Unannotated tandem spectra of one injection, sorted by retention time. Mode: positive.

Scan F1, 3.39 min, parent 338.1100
-----
112.9891 10%
163.0398 15%
170.0372 10%
196.0363 9%
216.9068 10%
227.0649 11%
243.0697 9%
253.0181 11%
261.9842 11%
278.1074 10%
311.1721 14%
325.0107 11%
336.0632 17%
338.1098 100%
-----

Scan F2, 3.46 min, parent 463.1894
-----
133.0686 2%
149.0615 3%
152.0517 3%
215.0095 3%
287.0955 2%
308.0777 2%
339.2062 4%
411.0243 4%
414.0278 3%
419.0254 3%
421.9904 3%
460.1627 3%
460.6762 3%
463.1844 100%
-----

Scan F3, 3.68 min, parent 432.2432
-----
111.1199 6%
151.1144 7%
222.0927 7%
240.1088 6%
258.1194 8%
265.1505 6%
279.8174 7%
281.1058 7%
293.2098 14%
384.0738 6%
407.0528 6%
414.2281 26%
430.2243 7%
432.2416 100%
-----

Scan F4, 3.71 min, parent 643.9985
-----
140.0642 80%
167.0952 82%
171.0018 80%
244.1181 82%
353.1196 90%
364.1138 82%
387.9911 82%
430.8747 80%
462.0061 100%
497.0384 82%
521.5728 85%
580.2700 87%
623.0189 82%
637.8194 77%
-----

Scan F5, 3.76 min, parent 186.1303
-----
93.0382 8%
98.9812 8%
114.9706 13%
125.9848 10%
126.0549 9%
127.0934 18%
154.0538 8%
161.9825 9%
163.1174 100%
164.1181 14%
165.0646 8%
181.1249 44%
183.0633 11%
186.1308 21%
-----

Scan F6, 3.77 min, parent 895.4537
-----
199.1458 10%
245.1532 16%
325.1214 13%
355.2621 78%
356.2676 23%
373.2733 100%
374.2774 43%
375.2982 9%
391.2881 41%
392.2880 8%
409.2889 14%
410.2866 9%
571.3441 52%
733.3905 13%
-----

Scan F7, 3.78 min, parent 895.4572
-----
127.0374 11%
145.0515 11%
355.2651 100%
356.2332 10%
356.2628 19%
373.2720 68%
374.2798 34%
391.2802 24%
409.2946 11%
413.2237 11%
521.9783 12%
571.3416 21%
733.4095 12%
860.9152 13%
-----

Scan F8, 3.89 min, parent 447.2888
-----
151.1139 12%
161.1311 13%
165.0839 12%
173.1301 12%
251.0652 10%
269.0422 17%
291.1923 36%
320.0967 10%
360.0192 14%
370.1156 12%
374.0187 14%
399.2097 10%
407.0530 13%
447.2925 100%
-----

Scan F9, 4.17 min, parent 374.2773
-----
121.1033 9%
133.1031 9%
145.0977 11%
157.0984 10%
187.1427 10%
213.1643 11%
227.1790 18%
245.1499 17%
247.1715 23%
259.1698 11%
337.2547 31%
355.2621 100%
356.2635 36%
374.2809 45%
-----

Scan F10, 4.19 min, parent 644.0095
-----
95.0509 12%
145.0516 15%
164.0778 10%
316.2355 10%
320.8630 10%
339.1069 10%
340.0384 9%
344.1858 11%
345.1918 10%
352.2001 10%
515.6832 10%
577.0077 10%
598.0249 11%
644.0104 100%
-----

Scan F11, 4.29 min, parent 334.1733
-----
135.1145 68%
189.0243 66%
210.1316 95%
229.1937 71%
257.1848 100%
268.9716 82%
270.0359 89%
272.1542 71%
273.1729 79%
274.9672 76%
296.0509 84%
305.2076 71%
313.0637 76%
331.2026 89%
-----

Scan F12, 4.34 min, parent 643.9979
-----
197.0874 8%
317.9885 8%
332.0806 9%
352.1404 14%
361.8758 11%
383.9667 9%
390.0891 12%
405.8918 10%
488.5572 10%
538.7975 11%
578.0010 10%
606.0577 10%
637.2923 10%
644.0052 100%
-----

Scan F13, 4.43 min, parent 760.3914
-----
127.0384 9%
162.0561 100%
163.0569 12%
190.0503 58%
208.0614 38%
250.0692 9%
280.0820 12%
297.1225 19%
334.0950 27%
335.0953 13%
336.0945 9%
352.1024 86%
355.2595 14%
583.2466 10%
-----

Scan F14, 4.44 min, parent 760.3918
-----
97.9446 9%
109.0293 10%
127.0396 14%
162.0543 92%
190.0508 63%
208.0605 36%
213.1638 11%
334.0895 38%
352.1028 100%
355.2648 14%
370.1292 9%
383.0073 10%
588.7258 9%
742.3667 15%
-----

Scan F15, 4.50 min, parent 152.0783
-----
92.8986 30%
114.9650 35%
117.0453 29%
124.0548 50%
129.0615 100%
132.0400 91%
137.9986 42%
138.0252 36%
138.0520 47%
141.0511 48%
144.8725 55%
148.8773 41%
150.0770 74%
152.0782 83%
-----

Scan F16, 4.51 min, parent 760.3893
-----
127.0373 26%
162.0547 65%
180.1004 13%
190.0491 79%
208.0283 11%
208.0581 60%
297.1186 8%
316.0829 9%
334.0941 25%
352.1008 100%
353.0951 20%
488.2366 8%
534.7972 8%
760.3871 14%
-----

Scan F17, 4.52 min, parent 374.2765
-----
145.1012 7%
159.1164 7%
171.1166 5%
199.1470 7%
213.1638 7%
227.1792 4%
239.1793 11%
245.1542 8%
254.2010 6%
273.1838 6%
337.2548 5%
355.2629 100%
356.2651 28%
374.2764 11%
-----

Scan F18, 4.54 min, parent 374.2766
-----
145.1005 6%
159.1151 7%
199.1480 6%
213.1639 8%
227.1780 5%
239.1797 9%
245.1531 7%
254.2022 7%
273.1843 4%
337.2521 6%
355.2628 100%
356.2660 28%
357.2695 3%
374.2764 8%
-----

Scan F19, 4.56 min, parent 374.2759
-----
145.0994 7%
159.1166 5%
185.1323 4%
199.1481 5%
213.1628 9%
227.1794 6%
239.1799 8%
245.1553 6%
254.2020 8%
273.1853 4%
337.2535 7%
355.2626 100%
356.2665 30%
374.2770 12%
-----

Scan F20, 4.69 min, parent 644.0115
-----
174.9812 12%
189.0785 10%
322.9018 9%
386.8064 10%
469.7453 12%
517.0349 9%
527.6020 15%
539.2141 9%
541.3273 11%
565.2192 9%
577.0170 10%
622.4696 10%
641.6611 15%
644.0126 100%
-----

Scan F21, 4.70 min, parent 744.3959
-----
127.0395 17%
146.0605 41%
174.0539 29%
192.0658 53%
224.9690 9%
299.1742 10%
300.0828 18%
336.1056 100%
337.1039 21%
373.2744 14%
584.3364 12%
642.9484 10%
703.3046 11%
725.2303 10%
-----

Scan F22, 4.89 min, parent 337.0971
-----
99.0395 49%
159.0528 65%
164.9755 63%
170.0724 54%
205.9482 65%
215.0667 70%
258.0632 67%
264.8842 65%
276.8779 49%
277.0775 61%
314.0205 51%
315.7715 100%
327.0326 91%
331.2141 51%
-----

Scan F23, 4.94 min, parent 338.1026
-----
207.1372 82%
228.9157 66%
239.0327 68%
252.1223 74%
264.0325 74%
296.1516 63%
301.0027 68%
301.9907 84%
303.2084 100%
313.1905 66%
320.1514 68%
325.0500 76%
329.6801 79%
336.2075 92%
-----

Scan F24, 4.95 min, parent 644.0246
-----
80.0561 76%
85.0229 65%
117.0537 63%
259.8938 59%
305.0165 61%
335.9565 59%
441.9427 63%
508.4619 72%
522.0414 100%
537.2237 63%
559.0139 65%
586.2031 70%
596.9610 65%
613.1710 72%
-----

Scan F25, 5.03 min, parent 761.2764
-----
184.0714 8%
228.0170 9%
241.1319 11%
275.2045 9%
299.1385 73%
300.1450 22%
401.6698 9%
475.1689 100%
476.1730 45%
497.2756 10%
614.0347 10%
637.5737 9%
663.8241 8%
740.1190 8%
-----

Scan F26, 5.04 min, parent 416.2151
-----
103.0571 6%
112.9744 6%
113.0565 6%
119.0848 100%
133.0669 11%
135.0791 19%
136.0874 8%
281.1432 10%
301.0566 7%
331.2145 12%
345.0435 7%
356.3210 7%
383.2762 6%
410.9868 6%
-----

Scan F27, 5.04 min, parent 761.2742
-----
116.9204 15%
171.0699 11%
241.1373 13%
284.1340 15%
299.1367 100%
300.1508 18%
430.1859 10%
463.2130 10%
475.1797 88%
476.1928 11%
538.2222 12%
583.3597 11%
688.8809 10%
739.3557 13%
-----

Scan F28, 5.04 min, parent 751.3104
-----
117.0677 8%
131.0482 9%
332.1189 10%
361.1286 10%
400.0708 10%
436.0006 14%
437.1916 100%
438.1167 11%
438.1891 37%
456.0765 8%
490.9857 8%
550.9658 9%
609.0172 8%
749.3154 13%
-----

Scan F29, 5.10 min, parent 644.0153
-----
132.9889 9%
175.1213 9%
205.1290 9%
247.0829 9%
257.0410 10%
278.0502 9%
389.2269 9%
433.0868 11%
458.1017 9%
528.1378 8%
607.9752 9%
614.9618 11%
641.3556 12%
644.0095 100%
-----

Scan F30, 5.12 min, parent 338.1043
-----
118.9944 24%
225.0385 24%
237.0107 31%
238.9773 30%
246.9826 26%
269.1806 29%
281.0678 29%
298.0691 24%
313.2170 37%
314.1019 40%
314.9896 41%
328.1067 30%
331.2163 28%
338.1053 100%
-----

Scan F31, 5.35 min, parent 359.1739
-----
119.0385 10%
158.9995 8%
177.0088 7%
187.1503 8%
190.1533 9%
191.0359 7%
275.1522 8%
308.8907 8%
319.7173 10%
339.1348 12%
342.2536 8%
347.9542 8%
357.2749 9%
359.1747 100%
-----

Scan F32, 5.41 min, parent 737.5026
-----
181.0903 1%
184.0743 2%
301.1949 1%
327.0668 1%
331.2119 1%
472.9494 1%
489.1878 2%
493.0113 1%
536.8750 1%
631.9619 1%
644.0021 2%
701.3600 1%
734.5463 1%
737.5032 100%
-----

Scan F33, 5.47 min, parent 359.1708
-----
88.0408 9%
121.0906 9%
165.0930 9%
167.0909 9%
250.9481 11%
276.8611 10%
278.1301 10%
279.1500 16%
293.0813 9%
324.2479 12%
337.8481 9%
343.1155 13%
357.2600 28%
359.1696 100%
-----

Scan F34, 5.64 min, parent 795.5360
-----
147.0403 5%
155.8698 8%
232.8576 4%
234.0870 6%
325.1882 6%
337.2007 4%
358.2770 5%
434.2781 5%
445.1472 4%
478.2238 5%
524.4873 5%
538.5000 5%
613.8051 4%
795.5453 100%
-----

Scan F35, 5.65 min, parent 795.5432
-----
184.0711 3%
208.9268 4%
229.1974 3%
278.0826 4%
299.3630 3%
309.2963 3%
430.3051 4%
616.5532 5%
728.9860 5%
730.9728 3%
738.9107 5%
775.0226 4%
793.5264 4%
795.5488 100%
-----

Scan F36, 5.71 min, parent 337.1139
-----
81.0339 83%
85.0277 69%
134.0670 89%
151.9786 69%
175.0353 64%
178.0366 72%
226.1602 69%
250.1828 67%
255.0353 100%
263.1616 67%
272.9304 72%
279.1516 78%
335.1411 81%
335.1911 92%
-----

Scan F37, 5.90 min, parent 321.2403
-----
81.0704 8%
169.1074 7%
177.0076 7%
178.0615 8%
241.9697 7%
263.2009 5%
290.1309 7%
291.0995 7%
299.0952 6%
302.1710 7%
316.0234 5%
319.1622 11%
319.2304 7%
321.2388 100%
-----

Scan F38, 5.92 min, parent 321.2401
-----
109.0604 7%
121.1043 6%
136.9297 6%
163.1165 7%
215.0929 7%
219.0287 8%
256.1268 7%
261.1870 7%
268.8862 7%
275.1049 12%
280.0007 10%
283.0072 7%
319.2483 7%
321.2393 100%
-----

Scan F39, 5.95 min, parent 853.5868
-----
305.1810 3%
332.0824 3%
366.9196 5%
397.1887 3%
407.0251 3%
428.8313 3%
430.6725 3%
431.1805 4%
763.5429 3%
789.5551 5%
791.1996 3%
829.6965 3%
833.0068 3%
853.5877 100%
-----

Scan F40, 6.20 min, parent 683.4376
-----
152.0688 8%
190.9944 13%
237.1860 8%
259.1102 8%
312.1822 8%
373.2674 9%
387.1995 8%
393.1302 10%
405.9976 8%
548.7672 8%
583.2670 8%
589.0779 10%
680.4434 9%
683.4413 100%
-----

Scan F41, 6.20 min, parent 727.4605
-----
155.0690 9%
199.0896 8%
225.0025 8%
247.9950 9%
310.9008 8%
321.2476 11%
366.9353 7%
408.1940 7%
523.8519 9%
593.6420 13%
628.2866 8%
632.5096 7%
641.3563 7%
727.4587 100%
-----

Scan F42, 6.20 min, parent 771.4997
-----
173.1249 71%
178.8911 74%
179.0089 79%
198.9983 68%
233.1383 71%
309.0047 68%
369.9294 87%
425.2101 79%
475.1783 76%
510.4900 68%
514.3423 87%
638.9047 79%
685.4020 100%
769.9506 76%
-----

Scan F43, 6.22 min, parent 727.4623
-----
87.0445 4%
163.0742 4%
185.0778 4%
201.0100 4%
287.1488 3%
396.9056 4%
497.7288 4%
569.9795 4%
614.0005 5%
641.3701 6%
676.0605 4%
680.5911 7%
697.1877 4%
727.4564 100%
-----

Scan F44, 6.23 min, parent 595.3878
-----
133.0860 6%
188.0694 5%
203.0717 5%
221.0089 6%
295.0366 5%
302.1629 5%
313.2775 7%
349.1876 5%
402.0026 7%
420.4342 5%
502.8620 5%
533.2863 5%
592.2905 5%
595.3827 100%
-----

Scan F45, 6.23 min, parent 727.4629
-----
86.0986 4%
171.0617 3%
207.0212 5%
243.1258 5%
244.1322 5%
328.9199 4%
347.9793 3%
386.0338 4%
411.1039 4%
471.0255 5%
597.2020 4%
655.1616 4%
711.5419 4%
727.4636 100%
-----

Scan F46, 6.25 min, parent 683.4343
-----
155.0002 3%
172.0730 3%
215.1008 5%
252.1118 3%
287.1484 3%
435.2199 4%
492.1630 3%
531.9354 5%
538.2513 4%
576.1451 3%
597.3272 5%
607.5197 3%
681.4154 3%
683.4369 100%
-----

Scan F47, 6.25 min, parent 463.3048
-----
135.9266 7%
155.0123 5%
183.0457 6%
186.9968 4%
257.1413 6%
335.1763 5%
339.1671 5%
377.1976 6%
380.2592 7%
394.7346 5%
410.4756 9%
421.1256 5%
447.7311 10%
463.3041 100%
-----

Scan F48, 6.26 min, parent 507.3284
-----
142.0623 4%
184.0730 6%
240.0805 4%
243.1174 8%
275.9321 4%
313.2791 4%
316.1496 4%
421.2125 4%
426.7786 6%
448.0757 4%
449.2430 4%
465.2327 5%
486.8841 5%
507.3302 100%
-----

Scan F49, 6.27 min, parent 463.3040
-----
123.0732 3%
179.0635 3%
215.0989 3%
257.0085 3%
267.1470 3%
271.0576 3%
277.1640 4%
335.3397 3%
360.2494 3%
361.4479 3%
380.7197 4%
406.1985 3%
419.2364 3%
463.3042 100%
-----

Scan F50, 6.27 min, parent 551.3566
-----
186.1274 1%
222.9978 1%
234.9314 1%
465.2496 3%
466.2433 2%
466.2787 1%
489.0474 1%
499.0317 2%
511.2374 1%
517.5202 1%
518.5588 2%
530.8060 1%
549.3267 2%
551.3571 100%
-----

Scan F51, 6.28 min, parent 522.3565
-----
104.1086 28%
125.0038 6%
155.0132 5%
184.0733 93%
185.0763 9%
186.0735 7%
253.1962 5%
339.2557 6%
339.2904 8%
341.3042 15%
488.1754 6%
519.3167 6%
520.2531 7%
522.3610 100%
-----

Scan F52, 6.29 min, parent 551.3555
-----
117.9961 3%
159.0007 3%
186.0855 3%
233.0219 2%
242.9581 3%
293.1746 3%
311.1999 5%
355.0949 2%
425.0420 2%
457.2559 3%
465.2354 4%
481.2376 3%
549.2916 3%
551.3562 100%
-----

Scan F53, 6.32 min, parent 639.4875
-----
186.0570 3%
268.0008 5%
321.2110 11%
322.2121 5%
339.2204 100%
340.2217 15%
342.2298 3%
343.2086 4%
357.2325 78%
358.2375 10%
373.2205 3%
375.2405 35%
376.2374 5%
639.4908 73%
-----

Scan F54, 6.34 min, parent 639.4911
-----
185.0952 7%
188.0923 8%
321.2042 22%
322.2232 6%
337.1027 10%
339.2207 88%
348.0293 6%
357.2301 71%
358.2289 9%
375.2423 20%
376.2389 9%
446.2853 6%
637.4528 6%
639.4914 100%
-----

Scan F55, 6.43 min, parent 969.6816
-----
187.0366 9%
211.1493 7%
320.3384 9%
442.2600 7%
470.8497 7%
495.9772 7%
496.7785 8%
538.7068 12%
713.7902 7%
758.5933 7%
772.8699 10%
899.1447 7%
967.6057 7%
969.6707 100%
-----

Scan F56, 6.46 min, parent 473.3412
-----
83.0868 58%
151.1091 71%
172.9952 55%
271.3121 53%
278.9515 68%
301.0154 47%
396.9707 55%
404.2052 55%
424.9360 55%
427.3417 97%
432.2478 100%
433.2205 68%
443.0382 66%
465.7479 68%
-----

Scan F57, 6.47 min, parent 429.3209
-----
81.0696 10%
97.1023 11%
109.0863 9%
128.9515 8%
152.9377 8%
183.0577 10%
198.9630 9%
240.1048 13%
309.1834 9%
326.2262 12%
350.0230 8%
380.0156 14%
418.3181 8%
429.3185 100%
-----

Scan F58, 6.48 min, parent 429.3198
-----
104.0171 7%
116.9724 11%
133.0199 8%
160.0033 7%
270.1513 8%
280.9758 7%
340.6550 8%
396.9576 15%
401.8560 10%
414.3192 13%
425.7082 8%
427.2972 13%
427.3882 10%
429.3205 100%
-----

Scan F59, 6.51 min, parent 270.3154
-----
80.9501 16%
126.0974 9%
134.9993 9%
156.1218 11%
192.9249 6%
194.9965 13%
203.0186 8%
226.2129 7%
233.0023 8%
237.1208 6%
240.0198 8%
251.2057 9%
257.1240 8%
270.3183 100%
-----

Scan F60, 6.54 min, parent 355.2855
-----
90.9781 50%
127.1456 65%
159.1157 59%
218.0808 74%
239.9955 48%
246.9133 78%
249.1366 74%
254.9237 96%
266.9481 59%
331.3145 89%
331.8673 52%
332.3160 100%
339.2589 48%
347.0414 76%
-----

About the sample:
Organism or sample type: Homo sapiens
Instrument: impact
Clinical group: healthy
Extract: ethanol-water (9:1)
Time: day 18
Method: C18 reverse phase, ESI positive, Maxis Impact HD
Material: feces
Title: Malawi Legume Study
